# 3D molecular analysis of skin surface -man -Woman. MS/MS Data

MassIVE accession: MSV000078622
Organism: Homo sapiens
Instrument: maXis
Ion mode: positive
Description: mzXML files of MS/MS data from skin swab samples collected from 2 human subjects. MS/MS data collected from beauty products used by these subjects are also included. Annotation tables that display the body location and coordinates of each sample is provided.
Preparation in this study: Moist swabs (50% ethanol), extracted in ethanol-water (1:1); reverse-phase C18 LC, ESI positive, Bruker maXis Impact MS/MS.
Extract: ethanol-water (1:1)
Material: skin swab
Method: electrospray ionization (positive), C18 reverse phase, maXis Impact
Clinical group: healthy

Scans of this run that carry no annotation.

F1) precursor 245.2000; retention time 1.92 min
peak_mz	Int.
132.0984	755
137.9765	795
140.0248	755
146.9516	775
154.9658	387
163.9946	449
200.8145	367
204.9956	958
226.1552	775
229.1217	999

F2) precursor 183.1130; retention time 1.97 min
peak_mz	Int.
97.9702	643
105.0325	426
109.0638	295
123.0416	304
125.0620	460
126.0665	365
127.0358	426
135.9804	243
137.0640	148
137.0943	582
139.9635	400
141.9626	999
143.8273	226
143.8560	321

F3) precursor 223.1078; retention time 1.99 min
peak_mz	Int.
81.9769	842
125.0274	744
133.9874	744
138.0419	960
139.0726	705
141.9582	999
154.9830	646
158.9547	666
161.9798	783
163.9613	568
169.0145	666
205.0332	881
207.1036	549
221.0724	666

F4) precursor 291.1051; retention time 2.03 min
peak_mz	Int.
104.8877	112
111.0472	114
119.0508	187
123.0453	623
139.0392	970
140.0454	178
158.1219	173
160.1334	999
165.0555	443
167.8058	108
169.0529	116
179.0685	114
207.0615	204
273.2135	147

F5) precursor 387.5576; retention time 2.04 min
peak_mz	Int.
99.0981	786
115.0501	720
155.1738	704
159.0751	835
189.0708	704
209.1131	704
218.0587	852
219.0767	770
250.1067	884
281.1288	720
315.8493	786
330.6686	688
345.1353	704
382.2046	999

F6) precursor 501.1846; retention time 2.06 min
peak_mz	Int.
145.0471	999
166.0575	781
187.1085	690
199.0697	853
217.0930	690
219.0443	908
245.1839	726
271.0703	744
291.0887	908
301.1045	690
301.1598	763
346.1086	799
400.0598	890
480.7126	781

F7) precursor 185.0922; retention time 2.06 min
peak_mz	Int.
97.9686	534
110.0323	568
119.0851	465
125.0585	511
137.1315	477
140.0482	488
143.9562	590
148.0802	545
149.0165	500
156.0352	511
163.9358	431
166.1216	488
170.0613	420
183.1029	999

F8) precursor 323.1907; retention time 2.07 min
peak_mz	Int.
107.9030	250
120.0839	316
147.0620	301
171.0255	397
174.9700	287
200.0086	367
263.0927	309
263.1541	264
265.2502	338
285.2762	999
287.1703	353
312.1436	330
321.1491	646
321.2399	316

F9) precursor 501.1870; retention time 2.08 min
peak_mz	Int.
139.0468	959
199.0698	999
228.9048	600
229.0523	600
277.2088	619
286.1360	580
299.1396	619
347.0238	500
401.0397	919
417.2570	799
420.2623	879
438.9462	939
445.0167	699
497.4846	380

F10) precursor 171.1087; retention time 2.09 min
peak_mz	Int.
92.9849	592
109.1012	762
110.0344	999
111.0094	829
125.0675	779
132.0249	626
141.0617	880
142.0620	440
142.8458	762
152.0784	576
153.0887	829
155.1120	677
168.9706	626
169.0500	897

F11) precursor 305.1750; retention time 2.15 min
peak_mz	Int.
119.9902	329
137.0587	999
137.0896	322
138.0652	322
140.9209	396
157.0636	349
159.1103	342
185.0860	436
198.1498	342
223.0533	349
223.0771	355
239.0436	375
241.0877	329
303.1903	322

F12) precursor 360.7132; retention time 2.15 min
peak_mz	Int.
91.0644	621
114.0916	558
153.0591	630
167.0719	684
199.9354	468
223.0533	594
251.1243	522
344.6846	567
349.2031	513
351.6991	531
356.1880	999
356.6953	513
356.9321	612
358.2103	630

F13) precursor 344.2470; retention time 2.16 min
peak_mz	Int.
125.0599	534
133.0863	375
153.0576	321
159.1404	230
185.0833	981
256.0712	203
270.0816	235
273.0725	262
273.1580	221
283.1817	230
289.1599	208
324.2084	203
326.1390	240
327.2003	999

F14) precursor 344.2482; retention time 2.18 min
peak_mz	Int.
118.0903	253
133.0879	371
139.0421	320
153.0582	447
154.0652	333
164.0785	249
176.1010	219
185.0802	999
221.1493	207
245.7419	219
253.0675	261
323.2226	202
327.2003	948
342.1180	207

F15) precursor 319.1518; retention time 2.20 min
peak_mz	Int.
80.9817	822
119.0850	677
159.1203	774
181.0552	806
183.0610	790
209.0849	967
223.0600	854
228.0953	822
235.0930	935
251.0927	838
253.0706	887
261.1305	999
264.0909	693
303.1486	742

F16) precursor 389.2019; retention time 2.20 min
peak_mz	Int.
148.0608	327
161.0843	362
162.0531	354
187.0404	362
213.1177	354
258.9804	380
309.2390	354
327.2055	362
329.0312	415
344.0235	362
359.7195	566
361.0493	442
383.7271	371
387.1731	999

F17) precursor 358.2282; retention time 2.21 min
peak_mz	Int.
163.0604	495
181.0528	999
208.0870	458
245.9228	532
254.1005	532
279.2433	495
283.0538	541
293.6814	504
297.2389	495
307.2056	495
341.1845	651
342.2025	467
348.1959	476
351.1572	513

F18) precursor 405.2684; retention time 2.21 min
peak_mz	Int.
153.0492	342
155.9084	308
160.1335	335
206.1309	287
271.2995	308
280.1318	342
317.0850	342
331.0304	335
343.1235	452
347.1943	294
359.1649	363
377.0978	301
387.1144	315
403.1366	999

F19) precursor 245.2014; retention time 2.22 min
peak_mz	Int.
132.1029	999
153.0861	864
160.9757	768
173.1294	884
184.0991	787
185.0589	941
186.9152	845
187.0921	864
199.1817	864
205.0267	884
205.9738	691
211.1150	749
228.1585	768
243.2367	768

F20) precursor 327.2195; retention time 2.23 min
peak_mz	Int.
89.0399	330
120.0884	346
129.1031	387
131.0755	354
133.0872	322
193.1090	395
214.7477	338
265.1074	370
282.2809	338
283.1643	346
285.2846	999
305.1442	346
325.1624	395
325.3021	330

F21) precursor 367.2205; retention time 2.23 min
peak_mz	Int.
99.0466	856
122.0436	729
133.0859	714
137.0546	698
177.1297	888
185.0913	729
192.9818	793
213.0334	777
234.1307	793
259.0636	809
273.0593	746
277.0726	777
323.9826	967
365.1785	999

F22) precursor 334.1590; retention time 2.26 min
peak_mz	Int.
110.0698	525
122.0427	669
137.0639	484
167.0735	999
173.1242	628
185.0372	484
188.0709	463
188.0951	566
205.1008	505
217.7678	608
231.0563	525
259.0669	525
285.0058	536
332.1440	546

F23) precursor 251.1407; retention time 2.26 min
peak_mz	Int.
111.1141	839
112.9783	589
132.1211	714
135.9131	999
158.9722	839
190.0900	839
198.1245	643
205.1806	928
217.1118	839
218.1027	624
223.1038	696
227.0686	874
232.0738	803
249.1571	660

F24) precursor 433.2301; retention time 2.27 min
peak_mz	Int.
159.1152	999
203.0737	807
215.1385	884
237.1089	807
248.1152	865
314.0941	942
342.1949	884
347.1419	884
351.1317	845
389.0901	884
395.1626	769
431.0099	904
431.1476	942
431.2992	845

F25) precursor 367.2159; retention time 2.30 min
peak_mz	Int.
120.0816	916
137.0615	716
203.0765	932
247.0818	749
257.0847	783
261.1400	766
263.1538	816
265.0976	799
278.9007	883
279.8886	816
319.1826	883
347.1457	849
364.2477	999
365.1826	733

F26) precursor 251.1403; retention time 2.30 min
peak_mz	Int.
107.0735	116
129.0714	308
153.0590	282
155.0647	202
193.9949	177
195.0885	237
207.0633	267
217.1060	999
223.8950	272
229.0701	232
234.0424	71
235.1183	197
249.1124	288

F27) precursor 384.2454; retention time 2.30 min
peak_mz	Int.
131.0755	150
134.0933	140
151.0957	150
170.8380	137
177.1058	137
243.1282	265
295.2009	137
299.9382	134
329.1935	169
340.8894	153
367.1983	999
368.1977	329
369.1989	179
382.7219	150

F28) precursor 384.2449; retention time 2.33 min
peak_mz	Int.
133.0882	299
158.0977	304
217.9675	250
239.1450	255
239.9705	326
251.1526	261
261.1401	239
302.0962	266
325.1585	244
338.1101	304
355.1520	293
367.1918	999
368.1950	315
382.2161	277

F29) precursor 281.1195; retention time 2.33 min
peak_mz	Int.
105.0732	802
115.0480	835
217.0401	720
223.0591	884
234.0790	753
237.0539	802
241.0321	999
248.2469	802
249.0754	835
259.0572	802
261.1337	753
262.1090	819
263.0926	704
265.1463	704

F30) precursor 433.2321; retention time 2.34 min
peak_mz	Int.
203.0664	223
223.1187	143
231.1703	443
232.1781	154
244.1534	143
257.1389	234
284.1230	999
298.1798	140
302.1362	515
303.1380	231
344.6809	160
415.1698	140
415.2104	253
431.7212	149
